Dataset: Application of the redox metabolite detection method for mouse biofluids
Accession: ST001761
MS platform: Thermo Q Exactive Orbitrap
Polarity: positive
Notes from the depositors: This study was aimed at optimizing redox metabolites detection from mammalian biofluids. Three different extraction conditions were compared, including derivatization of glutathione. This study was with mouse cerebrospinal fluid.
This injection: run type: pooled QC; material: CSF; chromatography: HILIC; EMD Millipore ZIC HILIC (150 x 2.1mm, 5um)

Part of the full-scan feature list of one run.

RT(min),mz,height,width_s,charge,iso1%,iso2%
5.17,294.263,1.4e4,12,-,-,-
5.19,374.062,3.4e4,101,-,-,-
5.19,273.119,3.0e4,17,-,-,-
5.19,136.076,2.1e4,30,-,-,-
5.22,533.387,2.9e4,85,-,-,-
5.22,169.133,2.9e4,247,-,-,-
5.22,556.441,2.6e4,66,-,-,-
5.22,186.196,2.4e4,50,-,-,-
5.22,200.201,1.8e4,35,-,-,-
5.22,87.044,1.6e4,21,-,-,-
5.24,139.018,5.6e4,54,-,-,-
5.24,212.164,2.1e4,35,-,-,-
5.24,248.143,1.6e4,14,-,-,-
5.24,212.149,1.6e4,17,-,-,-
5.24,128.071,1.6e4,12,-,-,-
5.24,372.319,1.6e4,26,-,-,-
5.27,159.028,3.5e4,20,-,-,-
5.27,182.104,3.5e4,17,-,-,-
5.27,416.214,2.0e4,27,-,-,-
5.27,293.195,2.0e4,18,-,-,-
5.27,710.627,1.6e4,8,-,-,-
5.27,361.222,1.5e4,36,-,-,-
5.29,112.050,3.7e4,21,-,-,-
5.29,358.201,2.2e4,39,-,-,-
5.29,111.092,2.0e4,42,-,-,-
5.29,163.112,1.9e4,17,-,-,-
5.29,158.190,1.9e4,48,-,-,-
5.29,809.740,1.7e4,11,-,-,-
5.32,143.154,5.3e4,71,-,-,-
5.32,510.310,2.2e4,29,-,-,-
5.32,277.179,2.1e4,38,-,-,-
5.32,90.091,2.0e4,12,-,-,-
5.32,155.047,1.9e4,12,-,-,-
5.32,279.180,1.9e4,36,-,-,-
5.34,332.999,3.0e4,265,-,-,-
5.34,502.917,2.4e4,35,-,-,-
5.34,121.101,2.0e4,47,-,-,-
5.37,275.164,2.1e4,35,-,-,-
5.37,91.054,1.8e4,39,-,-,-
5.37,136.112,1.6e4,12,-,-,-
5.39,462.925,5.2e4,71,-,-,-
5.39,126.066,1.5e4,8,-,-,-
5.42,127.075,3.5e4,44,-,-,-
5.42,137.096,2.1e4,18,-,-,-
5.42,338.341,1.7e4,8,-,-,-
5.42,306.263,1.3e4,11,-,-,-
5.44,405.299,2.9e4,39,-,-,-
5.44,141.139,2.2e4,32,-,-,-
5.44,117.139,1.9e4,41,-,-,-
5.44,179.128,1.6e4,12,-,-,-
5.44,685.615,1.5e4,9,-,-,-
5.47,270.315,2.4e4,14,-,-,-
5.47,496.420,1.8e4,24,-,-,-
5.49,444.308,2.4e4,15,-,-,-
5.49,247.226,2.4e4,224,-,-,-
5.49,256.175,2.3e4,54,-,-,-
5.49,808.737,1.9e4,15,-,-,-
5.52,441.946,5.4e4,114,-,-,-
5.52,372.065,3.4e4,107,-,-,-
5.52,319.284,2.1e4,78,-,-,-
5.52,87.044,1.4e4,6,-,-,-
5.54,437.345,5.6e4,171,-,-,-
5.54,98.984,3.8e4,17,-,-,-
5.54,231.159,1.6e4,11,-,-,-
5.54,490.400,1.6e4,11,-,-,-
5.57,155.081,2.5e4,54,-,-,-
5.57,616.476,1.8e4,17,-,-,-
5.57,413.265,1.8e4,33,-,-,-
5.57,196.105,1.7e4,14,-,-,-
5.57,144.175,1.7e4,17,-,-,-
5.57,171.153,1.4e4,17,-,-,-
5.57,137.132,1.4e4,14,-,-,-
5.57,210.170,1.3e4,14,-,-,-
5.59,86.096,3.0e4,51,-,-,-
5.59,126.091,2.4e4,45,-,-,-
5.59,239.128,2.1e4,38,-,-,-
5.59,195.138,1.8e4,15,-,-,-
5.59,165.062,1.6e4,15,-,-,-
5.59,242.284,1.5e4,20,-,-,-
5.62,125.107,1.5e4,14,-,-,-
5.64,98.984,4.6e4,14,-,-,-
5.64,449.293,2.0e4,35,-,-,-
5.64,796.735,1.8e4,17,-,-,-
5.64,489.360,1.7e4,21,-,-,-
5.64,322.258,1.7e4,12,-,-,-
5.64,145.122,1.7e4,14,-,-,-
5.67,410.186,2.0e4,29,-,-,-
5.67,377.325,2.0e4,14,-,-,-
5.67,326.146,1.7e4,24,-,-,-
5.67,322.910,1.6e4,20,-,-,-
5.69,550.217,2.1e4,71,-,-,-
5.72,225.196,2.7e4,232,-,-,-
5.72,183.138,2.4e4,169,-,-,-
5.72,121.101,2.1e4,9,-,-,-
5.72,836.766,1.8e4,17,-,-,-
5.72,167.143,1.7e4,23,-,-,-
5.72,259.190,1.4e4,9,-,-,-
5.74,752.513,2.2e4,14,-,-,-
5.74,120.044,2.1e4,130,-,-,-
5.74,174.112,1.8e4,23,-,-,-
5.74,221.138,1.7e4,23,-,-,-
5.74,136.076,1.7e4,20,-,-,-
5.74,162.998,1.6e4,23,-,-,-
5.74,213.185,1.4e4,14,-,-,-
5.77,275.087,3.0e4,41,-,-,-
5.77,432.950,2.9e4,20,-,-,-
5.77,156.065,2.5e4,30,-,-,-
5.77,163.112,2.0e4,24,-,-,-
5.77,832.238,2.0e4,12,-,-,-
5.77,90.091,1.9e4,36,-,-,-
5.77,901.802,1.6e4,6,-,-,-
5.77,159.065,1.4e4,9,-,-,-
5.79,76.076,3.8e4,17,-,-,-
5.79,218.987,3.1e4,36,-,-,-
5.79,806.938,2.7e4,24,-,-,-
5.79,170.117,2.4e4,65,-,-,-
5.79,199.133,2.1e4,15,-,-,-
5.79,337.143,1.9e4,62,-,-,-
5.79,116.071,1.8e4,29,-,-,-
5.79,234.917,1.6e4,17,-,-,-
5.82,74.060,2.3e4,51,-,-,-
5.82,268.190,1.8e4,30,-,-,-
5.87,219.097,3.8e4,17,-,-,-
5.87,122.060,3.5e4,282,-,-,-
5.87,245.076,3.1e4,15,-,-,-
5.87,140.002,3.0e4,15,-,-,-
5.87,218.113,2.0e4,24,-,-,-
5.87,187.133,1.8e4,26,-,-,-
5.87,133.101,1.7e4,27,-,-,-
5.87,698.253,1.6e4,21,-,-,-
5.89,173.118,2.3e4,11,-,-,-
5.89,228.207,1.7e4,21,-,-,-
5.92,760.218,2.7e4,101,-,-,-
5.92,174.076,2.3e4,59,-,-,-
5.92,259.092,2.3e4,15,-,-,-
5.92,198.087,2.2e4,8,-,-,-
5.92,189.123,1.8e4,15,-,-,-
5.92,820.735,1.7e4,15,-,-,-
5.92,212.149,1.7e4,24,-,-,-
5.92,231.159,1.4e4,14,-,-,-
5.94,314.146,2.3e4,63,-,-,-
5.94,223.096,1.7e4,17,-,-,-
5.94,136.112,1.6e4,14,-,-,-
5.97,106.086,4.2e4,14,-,-,-
5.97,416.214,2.0e4,17,-,-,-
5.97,270.315,1.9e4,23,-,-,-
5.97,205.126,1.8e4,11,-,-,-
5.97,196.105,1.4e4,23,-,-,-
5.99,405.299,2.7e4,136,-,-,-
5.99,354.123,2.6e4,51,-,-,-
5.99,141.066,2.0e4,20,-,-,-
5.99,262.165,2.0e4,35,-,-,-
5.99,221.074,1.8e4,24,-,-,-
5.99,304.205,1.7e4,14,-,-,-
6.02,231.097,4.2e4,26,-,-,-
6.02,138.116,3.1e4,15,-,-,-
6.02,185.117,3.1e4,51,-,-,-
6.02,142.086,2.5e4,56,-,-,-
6.02,99.055,2.1e4,48,-,-,-
6.02,251.070,1.9e4,21,-,-,-
6.02,141.139,1.7e4,14,-,-,-
6.02,144.175,1.6e4,23,-,-,-
6.04,235.153,2.2e4,62,-,-,-
6.04,510.311,1.8e4,21,-,-,-
6.07,227.200,2.0e4,131,-,-,-
6.07,340.971,1.6e4,9,-,-,-
6.09,155.054,2.7e4,21,-,-,-
6.09,493.407,2.5e4,72,-,-,-
6.09,654.950,2.2e4,14,-,-,-
6.09,189.074,1.9e4,18,-,-,-
6.09,277.179,1.7e4,9,-,-,-
6.09,181.159,1.7e4,15,-,-,-
6.12,164.092,5.7e4,20,-,-,-
6.12,452.394,2.3e4,15,-,-,-
6.12,489.361,2.1e4,12,-,-,-
6.12,601.522,2.0e4,63,-,-,-
6.12,152.054,1.9e4,12,-,-,-
6.12,150.091,1.7e4,17,-,-,-
6.14,242.113,4.2e4,17,-,-,-
6.14,488.300,3.4e4,39,-,-,-
6.14,170.165,3.1e4,100,-,-,-
6.14,535.264,2.6e4,53,-,-,-
6.14,191.128,1.9e4,21,-,-,-
6.14,238.180,1.8e4,32,-,-,-
6.14,156.102,1.7e4,48,-,-,-
6.14,140.107,1.6e4,14,-,-,-
6.14,151.075,1.3e4,15,-,-,-
6.17,155.069,3.6e4,15,-,-,-
6.17,169.086,2.5e4,53,-,-,-
6.17,203.143,2.5e4,68,-,-,-
6.17,214.191,1.9e4,11,-,-,-
6.17,471.104,1.8e4,9,-,-,-
6.19,126.091,1.6e4,20,-,-,-
6.22,211.069,5.6e4,15,-,-,-
6.22,146.045,3.1e4,36,-,-,-
6.22,154.086,2.6e4,84,-,-,-
6.22,189.039,2.6e4,17,-,-,-
6.22,250.051,2.0e4,20,-,-,-
6.22,193.002,1.6e4,17,-,-,-
6.25,158.068,4.3e4,15,-,-,-
6.25,203.183,3.2e4,258,-,-,-
6.25,143.081,3.1e4,23,-,-,-
6.25,129.066,2.9e4,12,-,-,-
6.25,109.063,2.6e4,15,-,-,-
6.25,566.941,2.5e4,9,-,-,-
6.25,336.105,2.1e4,89,-,-,-
6.25,305.303,2.1e4,11,-,-,-
6.25,279.180,2.0e4,17,-,-,-
6.25,329.159,1.9e4,11,-,-,-
6.25,418.948,1.6e4,9,-,-,-
6.25,346.310,1.5e4,27,-,-,-
6.25,752.513,1.5e4,20,-,-,-
6.27,384.978,2.5e4,11,-,-,-
6.27,189.148,2.4e4,176,-,-,-
6.27,283.225,1.9e4,12,-,-,-
6.30,521.381,5.3e4,30,-,-,-
6.30,759.220,3.3e4,373,-,-,-
6.30,270.279,2.1e4,30,-,-,-
6.30,258.242,1.4e4,11,-,-,-
6.32,354.284,2.0e4,33,-,-,-
6.32,195.138,1.9e4,33,-,-,-
6.32,234.148,1.9e4,62,-,-,-
6.35,254.985,2.8e4,18,-,-,-
6.35,210.061,2.7e4,33,-,-,-
6.35,173.118,2.4e4,56,-,-,-
6.35,116.016,2.2e4,20,-,-,-
6.35,230.175,2.0e4,41,-,-,-
6.35,284.331,1.8e4,23,-,-,-
6.35,220.133,1.7e4,12,-,-,-
6.35,221.117,1.5e4,11,-,-,-
6.37,129.139,2.5e4,69,-,-,-
6.37,556.441,2.3e4,38,-,-,-
6.37,471.105,2.3e4,9,-,-,-
6.37,256.175,2.2e4,18,-,-,-
6.37,489.361,2.1e4,26,-,-,-
6.37,99.055,2.0e4,56,-,-,-
6.37,340.971,1.6e4,8,-,-,-
6.37,158.081,1.4e4,11,-,-,-
6.40,358.980,2.9e4,42,-,-,-
6.40,256.092,2.8e4,18,-,-,-
6.40,118.065,2.2e4,27,-,-,-
6.40,177.112,2.2e4,14,-,-,-
6.42,218.987,2.1e4,15,-,-,-
6.42,278.247,1.8e4,45,-,-,-
6.42,270.315,1.6e4,15,-,-,-
6.42,133.101,1.6e4,15,-,-,-
6.45,170.117,1.8e4,32,-,-,-
6.45,145.122,1.5e4,14,-,-,-
6.45,165.091,1.5e4,9,-,-,-
6.47,364.136,2.6e4,72,-,-,-
6.47,557.246,2.6e4,101,-,-,-
6.47,539.163,2.0e4,20,-,-,-
6.47,211.180,1.9e4,12,-,-,-
6.47,372.318,1.9e4,30,-,-,-
6.47,180.044,1.8e4,21,-,-,-
6.47,135.044,1.6e4,12,-,-,-
6.47,242.284,1.6e4,26,-,-,-
6.47,200.172,1.5e4,11,-,-,-
6.47,71.085,1.4e4,17,-,-,-
6.50,138.055,4.6e4,39,-,-,-
6.50,172.097,3.3e4,202,-,-,-
6.50,191.066,2.5e4,44,-,-,-
6.50,116.107,2.4e4,38,-,-,-
6.50,198.112,2.4e4,139,-,-,-
6.50,425.287,2.3e4,11,-,-,-
6.50,111.092,2.0e4,42,-,-,-
6.50,174.112,1.8e4,21,-,-,-
6.50,410.186,1.8e4,9,-,-,-
6.50,236.059,1.5e4,6,-,-,-
6.50,411.178,1.3e4,12,-,-,-
6.52,141.066,4.7e4,29,-,-,-
6.52,144.987,3.1e4,48,-,-,-
6.52,317.149,2.4e4,100,-,-,-
6.52,239.128,2.0e4,44,-,-,-
6.52,275.164,1.7e4,11,-,-,-
6.52,173.201,1.5e4,9,-,-,-
6.55,266.074,3.5e4,21,-,-,-
6.55,222.097,2.6e4,48,-,-,-
6.55,191.128,1.9e4,26,-,-,-
6.55,182.009,1.8e4,12,-,-,-
6.55,229.086,1.7e4,21,-,-,-
6.55,483.408,1.6e4,11,-,-,-
6.57,196.980,5.7e4,57,-,-,-
6.57,210.170,1.8e4,14,-,-,-
6.57,293.195,1.4e4,14,-,-,-
6.60,186.196,2.5e4,39,-,-,-
6.60,117.139,2.0e4,36,-,-,-
6.60,293.989,1.9e4,23,-,-,-
6.60,822.752,1.7e4,12,-,-,-
6.60,296.206,1.4e4,12,-,-,-
6.62,249.206,1.7e4,18,-,-,-
6.62,172.060,1.7e4,12,-,-,-
6.65,98.984,4.5e4,83,-,-,-
6.65,155.118,2.7e4,69,-,-,-
6.65,205.137,2.5e4,107,-,-,-
6.65,277.237,1.9e4,71,-,-,-
6.65,96.044,1.8e4,18,-,-,-
6.65,211.133,1.5e4,9,-,-,-
6.67,340.971,3.8e4,20,-,-,-
6.67,157.061,3.0e4,21,-,-,-
6.67,418.961,2.7e4,8,-,-,-
6.67,212.164,2.3e4,113,-,-,-
6.67,476.198,1.7e4,36,-,-,-
6.70,203.143,2.5e4,23,-,-,-
6.70,167.143,1.9e4,23,-,-,-
6.72,451.006,3.8e4,41,-,-,-
6.72,535.264,2.9e4,77,-,-,-
6.72,193.002,2.4e4,63,-,-,-
6.72,520.435,2.4e4,83,-,-,-
6.72,197.117,1.9e4,42,-,-,-
6.72,326.377,1.8e4,21,-,-,-
6.72,129.091,1.8e4,20,-,-,-
6.72,177.112,1.7e4,21,-,-,-
6.72,150.091,1.7e4,23,-,-,-
6.72,144.102,1.4e4,11,-,-,-
6.75,224.113,3.3e4,24,-,-,-
6.77,125.036,1.8e4,12,-,-,-
6.77,338.341,1.7e4,20,-,-,-
6.77,152.057,1.6e4,12,-,-,-
6.77,154.134,1.4e4,12,-,-,-
6.80,214.191,2.2e4,33,-,-,-
6.80,367.143,2.0e4,17,-,-,-
6.80,251.089,1.7e4,27,-,-,-
6.80,129.066,1.4e4,14,-,-,-
6.80,341.396,1.4e4,9,-,-,-
6.80,300.201,1.4e4,14,-,-,-
6.82,275.087,3.7e4,33,-,-,-
6.82,166.107,3.1e4,128,-,-,-
6.82,137.096,2.0e4,45,-,-,-
6.82,235.154,2.0e4,24,-,-,-
6.82,284.331,2.0e4,11,-,-,-
6.82,329.159,1.9e4,56,-,-,-
6.82,146.045,1.9e4,20,-,-,-
6.82,550.217,1.8e4,42,-,-,-
6.82,229.199,1.8e4,54,-,-,-
6.82,196.105,1.8e4,29,-,-,-
6.82,199.071,1.7e4,12,-,-,-
6.82,288.253,1.3e4,15,-,-,-
6.85,577.413,2.6e4,62,-,-,-
6.85,476.321,2.3e4,41,-,-,-
6.85,179.128,2.1e4,33,-,-,-
6.85,159.065,2.1e4,17,-,-,-
6.85,156.102,1.9e4,38,-,-,-
6.85,684.611,1.7e4,42,-,-,-
6.85,665.464,1.6e4,14,-,-,-
6.85,200.172,1.3e4,6,-,-,-
6.87,304.899,2.2e4,59,-,-,-
6.87,236.059,2.0e4,47,-,-,-
6.87,180.102,1.7e4,45,-,-,-
6.87,249.206,1.6e4,9,-,-,-
6.87,137.132,1.4e4,14,-,-,-
6.87,133.086,1.3e4,20,-,-,-
6.90,282.119,3.8e4,18,-,-,-
6.90,337.143,1.8e4,23,-,-,-
6.90,878.812,1.8e4,8,-,-,-
6.90,118.065,1.6e4,14,-,-,-
6.92,322.909,3.7e4,32,-,-,-
6.92,417.039,2.1e4,33,-,-,-
6.92,537.355,2.0e4,21,-,-,-
6.92,223.096,1.9e4,26,-,-,-
6.92,145.122,1.6e4,21,-,-,-
6.92,326.146,1.6e4,27,-,-,-
6.92,278.012,1.3e4,11,-,-,-
6.95,173.056,3.3e4,51,-,-,-
6.95,126.055,2.5e4,173,-,-,-
6.95,452.394,2.2e4,8,-,-,-
6.95,277.179,2.0e4,33,-,-,-
6.95,111.055,1.6e4,18,-,-,-
6.97,203.139,2.7e4,15,-,-,-
6.97,213.185,2.3e4,112,-,-,-
6.97,133.101,1.7e4,11,-,-,-
6.97,137.025,1.5e4,11,-,-,-
7.00,414.005,4.0e4,29,-,-,-
7.00,244.932,3.0e4,143,-,-,-
7.00,221.074,1.9e4,11,-,-,-
7.00,129.102,1.7e4,12,-,-,-
7.00,144.175,1.6e4,26,-,-,-
7.00,254.175,1.3e4,12,-,-,-
7.02,243.965,2.9e4,74,-,-,-
7.02,121.101,2.1e4,47,-,-,-
7.02,91.054,2.0e4,95,-,-,-
7.02,539.163,2.0e4,30,-,-,-
7.02,456.162,1.8e4,14,-,-,-
7.02,137.060,1.5e4,8,-,-,-
7.02,135.044,1.4e4,9,-,-,-
7.05,244.079,3.4e4,36,-,-,-
7.05,234.917,3.4e4,57,-,-,-
7.05,243.170,2.2e4,18,-,-,-
7.05,354.284,2.0e4,9,-,-,-
7.05,663.451,2.0e4,8,-,-,-
7.05,220.133,1.7e4,14,-,-,-
7.05,116.016,1.5e4,17,-,-,-
7.07,109.101,2.7e4,119,-,-,-
7.07,72.081,2.6e4,27,-,-,-
7.07,177.051,2.2e4,14,-,-,-
7.07,194.154,2.0e4,24,-,-,-
7.07,163.112,1.8e4,20,-,-,-
7.07,131.118,1.8e4,12,-,-,-
7.07,698.252,1.7e4,21,-,-,-
7.07,182.009,1.7e4,12,-,-,-
